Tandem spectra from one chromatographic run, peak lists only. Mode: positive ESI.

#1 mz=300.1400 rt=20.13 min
strong (>30%): 168.029 282.158 283.265
medium (5-30%): 171.109 180.165 199.090 227.195 265.258 277.003 281.257

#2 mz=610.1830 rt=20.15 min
strong (>30%): 221.084 355.070
medium (5-30%): 149.045 239.095 266.999 281.051 285.010 299.062 400.984 415.037

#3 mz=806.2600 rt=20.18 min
strong (>30%): 237.079
medium (5-30%): 238.080 239.076 311.098
weak (<5%): 163.060 207.069 223.064 312.099 313.096 788.466

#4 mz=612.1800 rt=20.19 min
strong (>30%): 355.071 356.071 357.068
medium (5-30%): 149.045 221.085 223.081 281.052 283.049 402.983 417.035

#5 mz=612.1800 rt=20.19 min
strong (>30%): 355.115 356.070 356.990
medium (5-30%): 221.015 281.014 579.015
weak (<5%): 282.002 282.981 373.010 595.052

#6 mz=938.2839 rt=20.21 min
strong (>30%): 237.079 281.051 285.010 341.018 355.070 359.028
medium (5-30%): 149.045 266.998 299.060 429.089

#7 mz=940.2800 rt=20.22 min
strong (>30%): 355.087 357.128 429.054 430.081 431.072 890.964 905.314
medium (5-30%): 341.116 356.088 445.111

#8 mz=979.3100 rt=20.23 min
strong (>30%): 645.142 667.416 782.898 827.737 843.508 894.104 919.693 925.829 935.773 961.696

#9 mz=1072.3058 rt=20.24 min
strong (>30%): 355.008 356.081 429.009 430.049 503.005 1038.178
medium (5-30%): 280.990 341.044 504.104 1037.542

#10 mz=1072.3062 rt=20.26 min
strong (>30%): 355.144 371.066 429.037 503.110 1036.242 1037.225
medium (5-30%): 281.011 340.938 445.105 576.983

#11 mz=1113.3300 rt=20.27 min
strong (>30%): 840.813 868.860 1025.942 1028.164 1037.032 1045.757 1053.754 1055.707 1080.030 1096.588

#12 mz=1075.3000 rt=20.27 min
strong (>30%): 355.025 1040.049
medium (5-30%): 356.186 357.107 429.079 430.149 431.079 504.144 505.032 1038.764

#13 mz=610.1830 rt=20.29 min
strong (>30%): 221.084 355.070
medium (5-30%): 149.045 239.095 266.999 281.051 285.010 299.062 400.984 415.037

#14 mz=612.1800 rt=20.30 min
strong (>30%): 221.084 355.070 356.070 357.067
medium (5-30%): 149.045 223.080 281.051 283.048 285.010 402.983

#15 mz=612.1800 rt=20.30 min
strong (>30%): 355.006 356.030 357.011
medium (5-30%): 579.010
weak (<5%): 221.005 223.119 281.063 283.007 373.013 595.149

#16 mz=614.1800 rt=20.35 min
strong (>30%): 223.081 357.067 358.068 359.065
medium (5-30%): 149.045 221.084 283.047 287.007 355.069 356.070

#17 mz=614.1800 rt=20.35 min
strong (>30%): 356.984 357.972 359.041
medium (5-30%): 283.045 354.977 355.967 373.012 581.157 597.194
weak (<5%): 596.262

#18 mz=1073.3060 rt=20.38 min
strong (>30%): 266.991 355.105 356.053 356.972 429.107 429.898 431.118 1038.437 1039.175
medium (5-30%): 341.052

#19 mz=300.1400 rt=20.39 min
strong (>30%): 282.119 283.156
medium (5-30%): 111.124 161.151 188.006 212.268 238.250 240.072 258.107 265.214

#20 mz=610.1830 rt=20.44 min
strong (>30%): 221.084 355.070
medium (5-30%): 149.045 239.095 266.999 281.051 285.010 299.062 400.984 415.037

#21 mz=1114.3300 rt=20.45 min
strong (>30%): 651.759 870.915 978.197 1029.577 1053.917 1076.161 1096.056 1097.000
medium (5-30%): 791.874 860.675

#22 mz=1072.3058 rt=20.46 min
strong (>30%): 266.716 354.944 429.952 577.343 903.651 1014.147 1020.708 1028.793 1037.433 1038.208

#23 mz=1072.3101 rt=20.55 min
strong (>30%): 429.018 987.282 1035.985 1054.041 1054.801
medium (5-30%): 445.101 698.791 1011.613 1012.912 1014.572

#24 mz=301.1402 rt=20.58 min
strong (>30%): 181.082 228.195 240.293 283.226
medium (5-30%): 165.180 177.225 241.223 245.150 259.102 273.334

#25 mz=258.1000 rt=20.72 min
strong (>30%): 240.091 241.173
medium (5-30%): 113.125 138.087 139.098 162.068 198.023 199.001 213.211
weak (<5%): 149.987

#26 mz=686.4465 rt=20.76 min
strong (>30%): 686.445
weak (<5%): 523.568 601.089 657.493 667.501 668.525 669.423

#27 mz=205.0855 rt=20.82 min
strong (>30%): 205.086
medium (5-30%): 104.070 105.074 187.144

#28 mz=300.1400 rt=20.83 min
strong (>30%): 283.208
medium (5-30%): 114.016 124.006 167.072 211.117 225.955 240.086 253.842 264.326 266.244

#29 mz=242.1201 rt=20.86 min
strong (>30%): 181.984 196.083 224.152 225.165
medium (5-30%): 153.871 164.156 169.064 197.034 200.159 206.262

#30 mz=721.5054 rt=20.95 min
strong (>30%): 636.531 661.545 685.300 703.410 704.670 712.422
medium (5-30%): 463.330 635.765 663.539 675.462

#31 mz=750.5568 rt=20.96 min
strong (>30%): 663.377
medium (5-30%): 607.282 665.266 666.184 687.064 692.152 715.599 731.563 732.563 733.595

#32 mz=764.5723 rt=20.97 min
strong (>30%): 102.127
medium (5-30%): 746.416
weak (<5%): 747.428

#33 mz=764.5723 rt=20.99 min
strong (>30%): 745.630 746.476 747.462
medium (5-30%): 678.868 679.785 704.412 706.172 728.704 729.547 748.371

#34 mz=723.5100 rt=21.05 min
strong (>30%): 118.048 233.993 248.866 291.891 371.742 536.332 552.336 590.356 608.405

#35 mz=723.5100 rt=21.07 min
strong (>30%): 663.415 664.374 705.441 706.396
medium (5-30%): 608.114 637.993 638.756 662.473 665.432 704.691

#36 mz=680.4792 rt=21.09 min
strong (>30%): 624.420 662.498 680.470
medium (5-30%): 568.395 596.068 606.458 620.542 623.266 645.597 663.575

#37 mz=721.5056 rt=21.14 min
strong (>30%): 636.477 661.568 702.726 703.603 704.721
medium (5-30%): 337.281 469.378 591.479 633.805 647.444

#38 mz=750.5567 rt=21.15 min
strong (>30%): 663.307
medium (5-30%): 434.849 573.440 665.369 666.117 690.559 714.055 715.444 732.533 733.488

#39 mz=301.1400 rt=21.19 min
strong (>30%): 240.173
medium (5-30%): 181.183 189.009 219.226 241.103 245.262 269.330 283.229 284.218 292.743

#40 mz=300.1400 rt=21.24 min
strong (>30%): 283.259
medium (5-30%): 199.839 201.086 212.123 227.883 237.192 240.002 264.245 272.269 282.069

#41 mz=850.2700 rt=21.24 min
strong (>30%): 223.061 269.001 281.049 285.004 355.070 356.071 359.030 671.076
medium (5-30%): 210.850 309.271

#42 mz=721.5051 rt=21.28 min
strong (>30%): 633.407 636.148 643.503 661.402 663.112 685.432 702.752 703.575 704.441
medium (5-30%): 593.312

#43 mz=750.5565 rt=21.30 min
strong (>30%): 663.520 732.493
medium (5-30%): 665.034 686.868 690.480 692.390 704.615 714.920 731.625 733.456

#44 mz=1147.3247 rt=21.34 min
strong (>30%): 355.197 429.143 1113.031
medium (5-30%): 343.199 445.147 503.177 1012.387 1089.729 1097.176 1130.873

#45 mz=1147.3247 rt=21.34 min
strong (>30%): 354.947 1111.298 1112.209
medium (5-30%): 265.015 340.963 341.963 355.996 428.945 503.880 874.294

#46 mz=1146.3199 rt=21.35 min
strong (>30%): 354.891 428.994 1111.135
medium (5-30%): 340.986 359.058 371.060 503.081 1061.292 1110.189 1111.819

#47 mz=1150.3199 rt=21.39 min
strong (>30%): 431.038 1007.442 1115.102
medium (5-30%): 342.060 429.090 432.993 504.228 668.861 896.688 1114.289

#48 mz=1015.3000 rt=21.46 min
strong (>30%): 354.847 356.278 357.128 428.998 430.191 504.265 505.155 956.042 965.561 966.212

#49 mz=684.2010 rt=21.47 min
strong (>30%): 149.045 221.085 225.043 341.018 355.071 359.029
medium (5-30%): 281.052 285.010 400.985 429.089

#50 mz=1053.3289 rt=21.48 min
strong (>30%): 909.793 994.829 1035.759 1036.877
medium (5-30%): 719.303 734.390 845.695 891.979 964.812 996.466

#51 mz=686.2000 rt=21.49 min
strong (>30%): 149.045 221.084 341.017 342.018 343.015 355.070 357.067 359.028 361.026 431.086

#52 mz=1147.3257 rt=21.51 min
strong (>30%): 355.934 369.105 1013.636 1063.500 1081.367 1096.285 1111.238 1112.764 1114.632 1130.714

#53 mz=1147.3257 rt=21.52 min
strong (>30%): 341.008 355.090 429.269 479.045 495.114 699.623 768.589 1012.501 1112.271 1113.063

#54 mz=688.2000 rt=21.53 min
strong (>30%): 149.045 221.084 223.081 342.017 343.015 344.016 345.012 357.067 361.026 431.087

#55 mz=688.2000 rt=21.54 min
strong (>30%): 431.065 432.045 433.063
medium (5-30%): 342.987 355.057 357.085 358.087 359.022 429.238 430.069

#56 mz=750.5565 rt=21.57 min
strong (>30%): 662.788 663.492 665.026 687.317 690.390 692.421 715.493 731.631 732.515 733.540

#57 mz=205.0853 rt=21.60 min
strong (>30%): 205.086
medium (5-30%): 104.070 129.069 145.064 158.942 163.111 163.817 199.251

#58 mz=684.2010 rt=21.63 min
strong (>30%): 221.084 341.018 355.070 359.028 429.088
medium (5-30%): 149.045 225.043 281.051 285.010 400.984

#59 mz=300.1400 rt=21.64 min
strong (>30%): 282.097 283.204
medium (5-30%): 76.946 168.104 184.041 225.178 228.197 238.768 239.939 264.227

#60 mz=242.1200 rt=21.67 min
strong (>30%): 182.049 224.150
medium (5-30%): 128.167 142.178 168.131 181.066 183.100 198.005 205.847 225.190

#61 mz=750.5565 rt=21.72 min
strong (>30%): 663.426 690.513 715.553 732.668 733.596
medium (5-30%): 664.807 665.469 692.550 714.066 731.555

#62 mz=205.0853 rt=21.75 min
strong (>30%): 148.964
medium (5-30%): 104.045 105.071 163.950 187.159
weak (<5%): 163.084 177.067 187.907

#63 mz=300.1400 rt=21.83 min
strong (>30%): 164.921 240.105 282.165 283.181
medium (5-30%): 201.083 224.114 230.088 254.080 258.927 265.216

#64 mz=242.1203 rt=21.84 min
strong (>30%): 182.005 224.163
medium (5-30%): 164.062 168.950 183.057 195.053 196.197 198.151 199.859 225.097

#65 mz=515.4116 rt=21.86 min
strong (>30%): 329.235
medium (5-30%): 142.934 347.183
weak (<5%): 114.957 160.974

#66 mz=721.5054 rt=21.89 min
strong (>30%): 636.411 661.348 685.446 694.616 702.673 703.611 704.535
medium (5-30%): 531.412 591.354 663.510

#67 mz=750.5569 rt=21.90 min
strong (>30%): 663.465 665.062 687.308 692.028 731.792 732.583 733.423
medium (5-30%): 689.645 690.572 713.880

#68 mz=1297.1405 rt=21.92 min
strong (>30%): 1262.884
medium (5-30%): 1174.940 1248.867 1264.950
weak (<5%): 1160.977 1174.018 1190.996 1208.089 1263.879 1280.085

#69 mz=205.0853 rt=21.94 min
strong (>30%): 205.086
medium (5-30%): 104.071 201.123

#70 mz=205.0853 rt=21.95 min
strong (>30%): 148.963
medium (5-30%): 104.144 105.113 164.012
weak (<5%): 106.943 122.152 159.151 161.201 163.135 182.198

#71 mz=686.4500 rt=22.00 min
strong (>30%): 429.043 430.041 431.018 668.488 669.415
medium (5-30%): 355.028 627.535 656.282 657.396 667.681

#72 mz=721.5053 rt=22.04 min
strong (>30%): 636.191 661.455 702.670 703.507 704.495
medium (5-30%): 563.409 663.316 685.385 691.154 694.699

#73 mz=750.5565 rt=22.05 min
strong (>30%): 663.309 689.928 692.370 715.592 732.473 733.512
medium (5-30%): 664.587 665.379 687.503 731.539

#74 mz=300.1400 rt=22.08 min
strong (>30%): 282.150 283.166 300.142
medium (5-30%): 178.809 199.162 200.173 206.179 244.199 245.061 264.221

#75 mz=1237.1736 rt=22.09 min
strong (>30%): 1101.052 1115.012 1188.980 1203.042
medium (5-30%): 1012.972 1026.930 1100.207 1114.101 1205.078 1221.058

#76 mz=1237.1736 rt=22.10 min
strong (>30%): 1099.922 1114.099 1188.006 1201.986
medium (5-30%): 1012.023 1113.251 1202.836 1204.210 1219.920
weak (<5%): 1130.005

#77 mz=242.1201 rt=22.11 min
strong (>30%): 182.046 224.145
medium (5-30%): 121.105 126.073 136.112 168.997 196.167 199.999 223.090 225.233

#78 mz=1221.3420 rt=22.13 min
strong (>30%): 355.208 1186.422 1187.268
medium (5-30%): 429.095 503.174 505.124 1171.346 1185.600 1204.204 1212.877

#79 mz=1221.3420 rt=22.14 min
strong (>30%): 429.059 1185.582 1186.281
medium (5-30%): 342.112 355.056 356.066 430.025 503.965 905.622 1202.861

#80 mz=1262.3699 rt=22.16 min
strong (>30%): 677.201 1171.673 1174.035 1174.913 1202.523 1203.636 1218.691 1223.646 1247.221
medium (5-30%): 874.703

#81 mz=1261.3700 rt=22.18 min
strong (>30%): 563.264 636.437 881.941 1242.902
medium (5-30%): 923.682 957.981 969.767 1139.886 1231.606 1243.933

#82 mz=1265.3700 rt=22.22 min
strong (>30%): 325.108 674.021 884.868 953.942 1009.712 1051.880 1129.333 1180.792 1234.836 1247.298

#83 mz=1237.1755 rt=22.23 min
strong (>30%): 1100.977 1115.168 1131.118 1189.125
medium (5-30%): 1027.027 1188.460 1203.125 1204.378 1205.135 1221.059

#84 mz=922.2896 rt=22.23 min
strong (>30%): 281.051 285.010 341.017 355.070
medium (5-30%): 149.045 223.063 225.043 266.999 299.061 359.029

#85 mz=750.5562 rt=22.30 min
strong (>30%): 663.426 690.519 692.624 714.538 715.525 723.671 731.523 732.589 733.609
medium (5-30%): 687.562

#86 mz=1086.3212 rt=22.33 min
strong (>30%): 281.075 355.032 429.084 503.147 1037.334
medium (5-30%): 340.978 577.133 1036.647 1051.254 1069.086

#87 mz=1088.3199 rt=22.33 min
strong (>30%): 281.106 355.083 356.097 357.067 429.222 1038.606 1039.234 1053.257
medium (5-30%): 431.075 1037.378

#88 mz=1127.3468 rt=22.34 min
strong (>30%): 1109.860 1110.787
medium (5-30%): 428.224 601.504 992.172 1043.389 1068.033 1084.013 1093.758 1112.082

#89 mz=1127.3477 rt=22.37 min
strong (>30%): 957.874 1037.246 1041.959 1055.349 1067.024 1076.544 1091.622 1109.173 1109.968 1110.878

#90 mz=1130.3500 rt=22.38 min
strong (>30%): 1042.092 1045.441 1070.003 1084.067 1086.659 1111.754 1112.801 1113.707
medium (5-30%): 998.835 1101.485

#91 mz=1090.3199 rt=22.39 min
strong (>30%): 357.109 1041.329 1057.179 1072.141 1073.214
medium (5-30%): 355.116 356.157 430.283 431.175 1055.093

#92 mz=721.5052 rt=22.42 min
strong (>30%): 636.244 661.365 703.554 704.595
medium (5-30%): 657.438 662.606 663.620 685.542 694.750 702.692

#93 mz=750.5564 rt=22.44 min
strong (>30%): 663.474 664.810 689.773 690.676 715.585 731.655 732.553 733.523
medium (5-30%): 687.570 714.823

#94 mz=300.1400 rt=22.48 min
strong (>30%): 282.307 283.237
medium (5-30%): 152.154 171.031 186.002 191.998 215.037 241.116 265.146 280.281

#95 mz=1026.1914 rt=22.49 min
strong (>30%): 905.945 993.945
medium (5-30%): 904.925 1010.037
weak (<5%): 817.858 831.932 992.548 994.764 1008.598 1009.386

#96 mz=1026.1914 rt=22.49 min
strong (>30%): 149.045 221.084 460.953 534.969 594.935 728.923
medium (5-30%): 147.065 400.984 654.903 742.974

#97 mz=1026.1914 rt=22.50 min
strong (>30%): 904.949 992.912
medium (5-30%): 1008.925
weak (<5%): 742.850 816.887 830.853 904.324 918.896 993.566 1007.735

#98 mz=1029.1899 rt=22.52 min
strong (>30%): 995.930
medium (5-30%): 907.046 907.986 1012.013
weak (<5%): 819.973 833.950 906.019 922.082 996.754 1010.777

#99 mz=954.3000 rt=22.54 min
strong (>30%): 237.079
medium (5-30%): 238.080 239.076
weak (<5%): 149.044 163.061 207.069 223.064 281.050 311.097 312.098

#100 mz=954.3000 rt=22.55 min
strong (>30%): 905.048
medium (5-30%): 236.966 683.055
weak (<5%): 238.031 238.963 311.114 681.116 682.130 903.530 935.871

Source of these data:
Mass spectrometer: LTQ Velos ETD
Study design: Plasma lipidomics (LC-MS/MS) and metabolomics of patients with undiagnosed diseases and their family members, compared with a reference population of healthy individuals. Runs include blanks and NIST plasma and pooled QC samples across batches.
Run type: blank
Method: LC-MS/MS lipidomics, positive mode
Project: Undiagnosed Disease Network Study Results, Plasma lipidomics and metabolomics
